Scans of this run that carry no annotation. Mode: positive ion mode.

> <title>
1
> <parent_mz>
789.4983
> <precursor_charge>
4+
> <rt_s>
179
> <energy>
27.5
# M/Z	RA
221.139	0.059
239.151	0.047
283.176	0.068
283.265	0.071
287.150	0.034
309.280	1.000
310.283	0.196
327.203	0.078
371.230	0.060
503.309	0.031

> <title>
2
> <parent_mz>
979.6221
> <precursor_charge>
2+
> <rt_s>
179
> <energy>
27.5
# M/Z	RA
177.112	0.362
283.175	0.106
283.265	0.312
289.711	0.107
297.276	0.115
307.264	1.000
309.280	0.418
327.203	0.141
440.795	0.110
533.001	0.133

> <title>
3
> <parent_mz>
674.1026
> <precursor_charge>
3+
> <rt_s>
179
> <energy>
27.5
# M/Z	RA
155.070	0.111
177.113	0.387
283.175	0.143
283.263	0.101
307.265	1.000
308.268	0.199
309.280	0.400
327.203	0.100
371.228	0.099
1068.423	0.107

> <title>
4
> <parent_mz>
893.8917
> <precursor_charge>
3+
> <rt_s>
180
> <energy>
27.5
# M/Z	RA
221.138	0.033
239.150	0.065
243.123	0.036
283.176	0.060
309.280	1.000
310.283	0.167
327.203	0.068
331.177	0.035
371.229	0.044
375.203	0.034

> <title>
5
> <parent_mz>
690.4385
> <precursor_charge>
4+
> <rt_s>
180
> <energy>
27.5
# M/Z	RA
283.176	0.118
283.263	0.323
284.268	0.106
309.280	1.000
310.284	0.298
832.332	0.076
906.760	0.083
1647.505	0.084
2445.018	0.122
2657.640	0.098

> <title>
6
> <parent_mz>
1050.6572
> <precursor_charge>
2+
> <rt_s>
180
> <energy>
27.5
# M/Z	RA
146.982	0.194
184.074	0.821
309.280	0.269
459.250	0.876
460.256	0.134
518.323	1.000
519.329	0.152
522.359	0.133
533.268	0.273
592.344	0.215

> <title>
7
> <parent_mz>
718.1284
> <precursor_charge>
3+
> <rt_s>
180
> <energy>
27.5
# M/Z	RA
177.113	0.475
221.140	0.098
283.264	0.202
307.264	0.699
308.267	0.209
309.244	0.145
309.280	1.000
310.285	0.152
932.963	0.110
1782.576	0.128

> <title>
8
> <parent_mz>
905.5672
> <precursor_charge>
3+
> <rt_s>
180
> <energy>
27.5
# M/Z	RA
283.176	0.115
283.264	1.000
284.269	0.121
307.264	0.257
309.279	0.392
310.283	0.174
907.319	0.064
1111.860	0.075
1273.539	0.074
2157.364	0.072

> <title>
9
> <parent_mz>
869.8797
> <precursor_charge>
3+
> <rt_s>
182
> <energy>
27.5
# M/Z	RA
239.150	0.065
283.176	0.083
307.264	0.235
308.268	0.057
309.279	1.000
310.283	0.166
327.202	0.076
371.228	0.061
375.201	0.052
419.228	0.049

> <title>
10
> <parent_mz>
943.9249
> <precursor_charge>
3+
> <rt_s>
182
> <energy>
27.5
# M/Z	RA
221.139	0.030
239.150	0.038
283.176	0.061
309.280	1.000
310.283	0.221
327.203	0.059
371.229	0.051
415.255	0.028
419.230	0.025
463.254	0.024

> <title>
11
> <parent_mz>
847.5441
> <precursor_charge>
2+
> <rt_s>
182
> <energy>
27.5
# M/Z	RA
133.086	0.982
155.070	0.094
177.113	0.296
239.149	0.125
283.176	0.092
283.264	0.368
284.268	0.106
307.264	1.000
309.280	0.144
419.228	0.084

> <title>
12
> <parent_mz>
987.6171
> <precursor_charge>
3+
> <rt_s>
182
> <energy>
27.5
# M/Z	RA
239.149	0.037
283.176	0.043
309.279	1.000
310.283	0.154
327.204	0.041
375.201	0.037
463.255	0.043
507.285	0.037
1960.852	0.029
2048.540	0.034

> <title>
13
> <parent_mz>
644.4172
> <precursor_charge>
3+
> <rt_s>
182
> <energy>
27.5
# M/Z	RA
133.086	1.000
177.112	0.317
307.265	0.433
308.266	0.104
309.279	0.365
629.606	0.096
673.729	0.114
737.707	0.121
1790.035	0.138
1900.351	0.133

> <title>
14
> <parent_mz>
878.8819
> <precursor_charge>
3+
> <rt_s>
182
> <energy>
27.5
# M/Z	RA
195.122	0.033
221.138	0.034
239.150	0.066
283.176	0.065
309.279	1.000
310.282	0.167
327.202	0.054
331.176	0.036
371.230	0.036
463.257	0.033

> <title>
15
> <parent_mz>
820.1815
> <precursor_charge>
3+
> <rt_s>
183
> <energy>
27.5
# M/Z	RA
175.097	0.047
177.113	0.170
221.139	0.037
239.150	0.066
283.177	0.091
309.280	1.000
310.282	0.096
327.202	0.050
331.177	0.044
419.230	0.036

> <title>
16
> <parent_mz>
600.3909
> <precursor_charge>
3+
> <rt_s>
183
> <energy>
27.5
# M/Z	RA
133.086	1.000
188.396	0.349
258.922	0.422
318.282	0.500
318.436	0.490
322.314	0.486
500.207	0.518
511.101	0.546
724.315	0.518
875.953	0.600

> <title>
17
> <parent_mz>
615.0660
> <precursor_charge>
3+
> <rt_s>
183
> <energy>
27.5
# M/Z	RA
133.086	0.917
217.512	0.494
238.608	0.585
258.141	0.675
275.589	0.546
291.681	0.557
307.265	0.903
373.886	0.627
434.342	0.669
1018.625	1.000

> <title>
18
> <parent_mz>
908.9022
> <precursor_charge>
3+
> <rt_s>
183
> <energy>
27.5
# M/Z	RA
199.096	0.033
239.149	0.054
283.175	0.039
309.280	1.000
310.283	0.162
327.203	0.059
371.228	0.043
415.256	0.024
419.230	0.043
2629.238	0.031

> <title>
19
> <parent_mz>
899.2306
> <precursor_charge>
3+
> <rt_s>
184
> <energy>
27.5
# M/Z	RA
239.149	0.050
283.176	0.052
287.150	0.030
309.280	1.000
310.283	0.172
327.202	0.051
371.229	0.043
415.253	0.032
419.229	0.032
463.254	0.029

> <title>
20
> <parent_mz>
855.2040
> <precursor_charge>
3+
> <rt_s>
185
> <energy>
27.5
# M/Z	RA
177.113	0.183
239.150	0.060
243.123	0.032
283.176	0.068
287.150	0.036
309.280	1.000
310.283	0.171
327.202	0.059
331.175	0.032
375.201	0.032

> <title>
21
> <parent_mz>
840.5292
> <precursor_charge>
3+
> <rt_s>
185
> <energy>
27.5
# M/Z	RA
175.097	0.043
177.113	0.181
239.150	0.059
283.176	0.067
287.148	0.044
309.280	1.000
310.283	0.185
327.201	0.053
371.228	0.045
375.202	0.039

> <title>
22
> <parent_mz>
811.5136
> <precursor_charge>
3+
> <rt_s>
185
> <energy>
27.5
# M/Z	RA
175.097	0.042
177.113	0.187
199.097	0.044
239.149	0.074
283.176	0.063
283.264	0.044
287.150	0.044
309.280	1.000
310.283	0.166
327.203	0.063

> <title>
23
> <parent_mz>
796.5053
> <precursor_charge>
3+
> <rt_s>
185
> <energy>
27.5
# M/Z	RA
177.113	0.191
195.123	0.048
239.149	0.068
243.123	0.048
265.254	0.048
283.176	0.064
283.264	0.115
309.280	1.000
310.283	0.292
327.202	0.043

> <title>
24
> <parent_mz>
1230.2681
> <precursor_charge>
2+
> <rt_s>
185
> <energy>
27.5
# M/Z	RA
177.113	0.098
226.768	0.048
281.848	0.053
309.279	1.000
310.283	0.098
332.205	0.057

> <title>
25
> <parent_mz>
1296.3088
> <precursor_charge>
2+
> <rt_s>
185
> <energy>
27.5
# M/Z	RA
309.280	0.819
310.284	0.085
459.249	0.631
460.253	0.153
518.325	1.000
519.328	0.307
610.709	0.069
1013.647	0.076
1014.665	0.093
2297.028	0.086

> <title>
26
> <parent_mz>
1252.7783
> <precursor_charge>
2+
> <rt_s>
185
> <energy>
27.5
# M/Z	RA
177.113	0.130
246.339	0.069
247.458	0.064
309.280	1.000
310.284	0.216
404.285	0.082
640.095	0.099
678.310	0.082
680.290	0.084

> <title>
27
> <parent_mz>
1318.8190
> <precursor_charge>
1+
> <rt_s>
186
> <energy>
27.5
# M/Z	RA
91.954	0.247
104.107	0.107
133.086	0.704
177.113	0.180
309.279	1.000
310.283	0.274
383.909	0.100
713.486	0.128
889.782	0.114
916.769	0.107

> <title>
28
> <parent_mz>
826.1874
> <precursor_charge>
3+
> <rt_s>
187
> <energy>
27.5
# M/Z	RA
177.113	0.216
239.149	0.065
283.176	0.079
287.150	0.055
307.264	0.221
308.267	0.059
309.280	1.000
310.283	0.165
327.202	0.070
375.202	0.054

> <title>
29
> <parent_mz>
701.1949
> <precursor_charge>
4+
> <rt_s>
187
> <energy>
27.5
# M/Z	RA
230.856	0.055
309.280	1.000
310.285	0.092
356.426	0.068
367.809	0.056
375.197	0.062
459.279	0.064
471.177	0.061
838.121	0.066
869.304	0.071

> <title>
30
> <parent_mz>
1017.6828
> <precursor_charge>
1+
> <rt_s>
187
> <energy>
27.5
# M/Z	RA
86.097	0.039
104.107	0.259
184.074	1.000
478.331	0.039
496.341	0.153
522.357	0.057

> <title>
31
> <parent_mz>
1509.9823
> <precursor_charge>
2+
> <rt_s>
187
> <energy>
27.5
# M/Z	RA
459.250	0.618
460.253	0.168
510.358	0.045
518.324	1.000
519.327	0.340
1013.658	0.102
1014.662	0.091

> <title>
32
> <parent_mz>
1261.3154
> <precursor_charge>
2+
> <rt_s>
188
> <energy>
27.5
# M/Z	RA
313.275	0.021
459.249	0.765
460.253	0.099
510.358	0.027
518.323	1.000
519.327	0.170
1013.656	0.094
1014.662	0.037

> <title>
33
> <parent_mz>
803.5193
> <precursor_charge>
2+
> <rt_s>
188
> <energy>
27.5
# M/Z	RA
111.044	0.092
133.086	0.880
177.113	0.269
283.264	0.249
284.268	0.084
307.264	1.000
309.280	0.175
327.204	0.081
419.232	0.078
463.256	0.083

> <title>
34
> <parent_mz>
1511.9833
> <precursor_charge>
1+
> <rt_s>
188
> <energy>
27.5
# M/Z	RA
104.107	1.000
105.110	0.149
146.982	0.059
184.074	0.129
459.250	0.466
460.253	0.399
461.257	0.171
518.324	0.389
519.327	0.385
520.333	0.194

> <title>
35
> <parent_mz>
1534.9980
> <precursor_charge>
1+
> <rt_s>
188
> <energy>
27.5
# M/Z	RA
146.982	0.259
411.309	0.063
459.249	0.954
485.267	0.522
518.323	1.000
544.339	0.529
660.194	0.068
743.876	0.069
901.891	0.065
908.591	0.067

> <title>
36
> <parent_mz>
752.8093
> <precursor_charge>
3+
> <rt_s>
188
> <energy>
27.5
# M/Z	RA
177.113	0.204
239.151	0.065
283.176	0.073
283.265	0.120
309.279	1.000
310.284	0.264
327.203	0.064
331.177	0.047
767.348	0.051
1121.784	0.050

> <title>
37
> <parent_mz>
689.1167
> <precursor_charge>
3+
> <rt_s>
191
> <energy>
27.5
# M/Z	RA
177.113	0.197
221.139	0.038
239.150	0.047
283.178	0.042
283.264	0.117
309.280	1.000
309.315	0.045
310.282	0.112
331.177	0.040
375.202	0.041

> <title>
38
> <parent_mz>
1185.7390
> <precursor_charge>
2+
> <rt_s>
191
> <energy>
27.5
# M/Z	RA
177.113	0.100
308.874	0.083
309.279	1.000
438.391	0.095
521.097	0.081
760.325	0.098
824.683	0.089
1060.021	0.090
1062.732	0.097
1971.227	0.126

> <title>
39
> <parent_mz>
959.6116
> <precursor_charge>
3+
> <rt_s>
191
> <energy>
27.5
# M/Z	RA
221.139	0.062
239.149	0.038
283.177	0.066
309.280	1.000
310.283	0.306
311.287	0.037
327.202	0.064
371.230	0.065
415.258	0.057
508.280	0.037

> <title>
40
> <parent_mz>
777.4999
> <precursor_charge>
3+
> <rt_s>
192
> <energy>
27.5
# M/Z	RA
175.096	0.029
177.113	0.161
221.139	0.046
239.150	0.034
283.176	0.048
309.280	1.000
310.283	0.209
311.286	0.032
327.202	0.037
371.229	0.031

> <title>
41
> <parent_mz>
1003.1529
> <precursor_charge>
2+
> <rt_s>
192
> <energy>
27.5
# M/Z	RA
177.112	0.170
184.073	0.067
309.279	1.000
310.283	0.165
496.340	0.076
529.187	0.040
892.282	0.041
1119.289	0.040
1458.080	0.044
1781.532	0.046

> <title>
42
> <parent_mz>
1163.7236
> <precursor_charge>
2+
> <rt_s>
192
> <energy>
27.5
# M/Z	RA
192.889	0.075
220.846	0.081
276.264	0.088
309.279	1.000
543.965	0.112
1269.476	0.138

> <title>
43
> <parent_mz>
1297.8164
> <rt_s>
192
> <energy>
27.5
# M/Z	RA
91.950	0.392
91.955	0.229
104.107	1.000
133.087	0.251
203.169	0.128
309.280	0.561
455.087	0.143
459.248	0.255

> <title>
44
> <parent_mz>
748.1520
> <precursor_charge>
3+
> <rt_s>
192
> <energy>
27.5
# M/Z	RA
155.071	0.031
175.097	0.056
177.113	0.202
221.139	0.030
283.177	0.045
283.263	0.070
309.279	1.000
310.283	0.212
327.203	0.036
371.229	0.029

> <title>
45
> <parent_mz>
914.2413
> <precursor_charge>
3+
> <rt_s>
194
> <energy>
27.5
# M/Z	RA
221.139	0.040
239.149	0.039
283.177	0.046
307.264	0.090
309.280	1.000
310.283	0.108
327.203	0.057
371.227	0.039
415.256	0.037
507.284	0.035

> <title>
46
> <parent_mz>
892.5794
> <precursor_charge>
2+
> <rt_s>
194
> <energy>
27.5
# M/Z	RA
131.070	0.054
133.086	0.812
137.060	0.055
175.097	0.069
177.113	0.231
239.149	0.052
307.263	0.117
309.280	1.000
310.284	0.052
327.203	0.062

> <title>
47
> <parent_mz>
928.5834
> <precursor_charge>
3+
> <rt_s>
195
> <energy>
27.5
# M/Z	RA
221.138	0.032
239.149	0.036
283.175	0.063
309.279	1.000
310.284	0.133
327.202	0.038
371.228	0.037
419.229	0.047
463.255	0.032
2423.323	0.035

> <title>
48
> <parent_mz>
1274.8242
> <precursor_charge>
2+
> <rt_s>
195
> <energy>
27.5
# M/Z	RA
302.429	0.068
309.279	0.321
459.251	0.765
460.256	0.087
485.267	0.307
518.321	1.000
518.388	0.080
519.329	0.198
544.342	0.262
652.762	0.066

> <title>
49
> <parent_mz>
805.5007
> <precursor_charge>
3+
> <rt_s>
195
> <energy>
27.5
# M/Z	RA
177.113	0.171
195.123	0.039
239.149	0.061
283.176	0.061
283.264	0.050
287.150	0.035
309.279	1.000
310.284	0.198
371.229	0.041
463.259	0.039

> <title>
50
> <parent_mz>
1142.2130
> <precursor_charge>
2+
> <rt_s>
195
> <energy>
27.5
# M/Z	RA
177.112	0.116
304.065	0.053
309.279	1.000
310.285	0.162
470.874	0.066
485.270	0.071
544.337	0.064
1039.257	0.060
1145.867	0.062
1241.631	0.067

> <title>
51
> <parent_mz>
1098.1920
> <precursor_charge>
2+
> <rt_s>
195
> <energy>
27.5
# M/Z	RA
177.112	0.132
309.280	1.000
310.284	0.129
327.202	0.058
349.754	0.051
518.326	0.061
526.194	0.059
726.688	0.058
958.737	0.059
2042.170	0.070

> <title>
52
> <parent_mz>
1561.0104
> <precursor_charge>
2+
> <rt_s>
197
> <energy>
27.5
# M/Z	RA
459.250	0.295
485.202	0.044
485.266	0.556
518.323	0.484
536.374	0.046
544.339	1.000
1039.666	0.115
1065.692	0.067
1820.007	0.036
2162.767	0.034

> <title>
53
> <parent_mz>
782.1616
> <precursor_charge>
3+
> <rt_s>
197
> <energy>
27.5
# M/Z	RA
177.113	0.218
195.123	0.061
239.150	0.057
243.124	0.052
283.177	0.058
287.150	0.054
307.264	0.111
309.280	1.000
310.284	0.159
327.202	0.070

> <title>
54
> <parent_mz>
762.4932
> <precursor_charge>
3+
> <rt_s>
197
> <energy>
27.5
# M/Z	RA
175.097	0.038
177.113	0.157
221.139	0.034
239.150	0.025
283.176	0.029
309.280	1.000
310.283	0.195
327.202	0.024
371.229	0.028
415.255	0.024

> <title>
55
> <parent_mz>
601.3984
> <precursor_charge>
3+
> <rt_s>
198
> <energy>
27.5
# M/Z	RA
133.086	0.670
177.112	0.235
283.264	0.569
309.279	1.000
350.013	0.240
435.620	0.238
633.665	0.274
966.127	0.250
1247.825	0.286
1410.682	0.301

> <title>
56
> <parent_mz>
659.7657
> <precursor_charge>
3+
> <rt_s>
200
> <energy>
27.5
# M/Z	RA
155.071	0.034
177.113	0.204
199.097	0.036
239.149	0.037
265.252	0.039
283.175	0.034
283.264	0.253
309.280	1.000
310.283	0.184
327.203	0.044

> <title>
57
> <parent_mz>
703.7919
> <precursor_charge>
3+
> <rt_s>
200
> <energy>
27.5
# M/Z	RA
177.113	0.152
221.138	0.041
239.149	0.031
265.254	0.031
283.176	0.041
283.264	0.043
309.280	1.000
310.283	0.188
327.202	0.028
371.230	0.030

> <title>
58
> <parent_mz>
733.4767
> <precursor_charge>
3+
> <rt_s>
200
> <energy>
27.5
# M/Z	RA
155.071	0.025
175.097	0.028
177.113	0.145
221.139	0.029
283.175	0.031
309.280	1.000
310.283	0.180
327.202	0.025
371.227	0.024
415.254	0.023

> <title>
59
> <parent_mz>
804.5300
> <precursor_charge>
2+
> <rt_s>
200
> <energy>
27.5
# M/Z	RA
111.044	0.067
131.071	0.091
133.086	0.972
155.071	0.066
177.113	0.296
239.150	0.075
283.176	0.076
283.264	0.113
309.280	1.000
310.283	0.216

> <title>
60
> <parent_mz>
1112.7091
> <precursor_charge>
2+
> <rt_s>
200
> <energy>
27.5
# M/Z	RA
177.112	0.133
293.169	0.066
309.279	1.000
399.626	0.067
446.537	0.061
485.268	0.098
544.342	0.089
680.969	0.066
1425.331	0.079
1800.363	0.097

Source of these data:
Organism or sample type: Mus musculus
MS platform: Thermo Q Exactive Orbitrap
Treatment: vehicle
Medium: high-fat diet
Material: blood plasma
Sample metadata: chromatography: Reversed phase; Thermo Acclaim C30 (150 x 2.1mm,3um); sample source: Plasma; diet: HFD
Data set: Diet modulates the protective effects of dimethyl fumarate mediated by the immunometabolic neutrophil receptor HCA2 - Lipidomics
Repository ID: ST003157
